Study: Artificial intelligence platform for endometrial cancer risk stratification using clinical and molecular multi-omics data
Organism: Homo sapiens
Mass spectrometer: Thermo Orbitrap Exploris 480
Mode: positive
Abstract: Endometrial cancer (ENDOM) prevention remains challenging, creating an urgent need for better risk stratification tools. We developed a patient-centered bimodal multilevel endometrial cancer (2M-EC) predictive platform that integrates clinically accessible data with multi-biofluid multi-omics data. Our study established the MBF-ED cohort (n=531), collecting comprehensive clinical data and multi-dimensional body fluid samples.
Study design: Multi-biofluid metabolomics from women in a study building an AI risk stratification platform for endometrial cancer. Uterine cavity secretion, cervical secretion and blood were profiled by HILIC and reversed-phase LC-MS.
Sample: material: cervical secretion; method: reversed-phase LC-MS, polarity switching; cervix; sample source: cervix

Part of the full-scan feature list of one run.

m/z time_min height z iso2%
223.142 4.39 1.9e6 1 -
370.736 4.39 1.6e6 - -
379.249 4.39 1.3e6 2 -
88.023 4.39 1.2e6 - -
362.222 4.39 7.8e5 - -
797.068 4.39 6.1e5 3 -
745.418 4.39 5.9e5 1 -
201.160 4.39 3.8e5 - -
598.554 4.39 3.4e5 - -
203.113 4.39 3.4e5 - -
184.133 4.39 3.2e5 - -
612.283 4.39 3.1e5 2 -
502.322 4.39 3.0e5 3 -
239.126 4.39 2.6e5 - -
470.691 4.41 4.0e5 2 -
381.727 4.41 2.6e5 - -
575.304 4.42 2.8e6 1 -
374.698 4.42 1.3e6 2 -
748.388 4.42 1.2e6 1 -
550.298 4.42 1.1e6 1 -
597.286 4.42 8.8e5 - -
177.050 4.42 7.4e5 - -
277.119 4.42 6.8e5 - -
602.822 4.42 5.0e5 2 -
658.280 4.42 4.1e5 1 -
472.313 4.42 3.4e5 - -
386.238 4.42 2.4e5 - -
74.060 4.43 3.2e6 - -
784.490 4.43 2.0e6 1 13
401.262 4.43 1.8e6 2 -
82.537 4.43 1.7e6 - -
392.749 4.43 1.4e6 2 -
636.299 4.43 9.3e5 1 -
373.244 4.43 8.9e5 - -
861.386 4.43 7.0e5 2 -
395.227 4.43 5.1e5 - -
314.158 4.43 4.4e5 - -
531.673 4.43 4.2e5 - -
789.445 4.43 4.1e5 - -
753.377 4.43 3.5e5 2 -
516.998 4.43 2.9e5 3 -
764.348 4.43 2.6e5 - -
86.097 4.44 1.5e6 - -
207.099 4.44 1.1e6 - -
167.107 4.44 9.7e5 - -
195.123 4.44 7.5e5 - -
861.135 4.44 7.3e5 2 -
237.170 4.44 6.3e5 - -
843.126 4.44 5.8e5 - -
121.101 4.44 5.5e5 - -
384.235 4.44 5.2e5 - -
518.318 4.44 3.5e5 - -
313.154 4.44 3.4e5 - -
416.286 4.44 3.3e5 - -
587.339 4.44 3.3e5 - -
403.740 4.44 3.0e5 - -
149.096 4.44 2.4e5 - -
843.626 4.45 1.5e6 1 -
259.152 4.45 1.3e6 - -
843.376 4.45 1.2e6 2 -
675.006 4.45 8.0e5 3 -
139.112 4.45 7.7e5 - -
844.127 4.45 6.7e5 - -
107.086 4.45 6.4e5 - -
506.507 4.45 3.6e5 - -
408.251 4.45 3.4e5 - -
860.886 4.45 2.6e5 - -
669.328 4.46 7.1e5 2 -
298.163 4.46 5.9e5 - -
483.227 4.46 3.0e5 - -
638.298 4.46 2.4e5 - -
423.275 4.47 2.8e6 2 -
414.762 4.47 1.5e6 2 -
828.516 4.47 1.4e6 1 -
625.669 4.47 7.7e5 3 -
425.753 4.47 5.0e5 - -
833.472 4.47 4.0e5 - -
406.248 4.47 3.9e5 - -
622.401 4.47 3.2e5 - -
428.230 4.47 2.9e5 - -
561.358 4.47 2.4e5 - -
736.424 4.47 2.4e5 - -
374.228 4.48 7.7e5 - -
563.319 4.48 5.8e5 - -
546.349 4.48 5.7e5 3 -
562.343 4.48 5.2e5 2 -
211.144 4.48 4.2e5 - -
430.265 4.48 4.0e5 - -
276.181 4.48 3.6e5 - -
540.331 4.48 3.5e5 - -
396.210 4.48 3.5e5 - -
301.163 4.48 3.1e5 - -
279.180 4.48 2.9e5 - -
475.325 4.49 2.0e6 1 -
453.343 4.49 1.6e6 1 -
249.170 4.49 4.4e5 - -
435.173 4.49 3.7e5 - -
788.917 4.49 3.2e5 - -
445.288 4.50 3.2e6 2 -
436.775 4.50 1.6e6 1 -
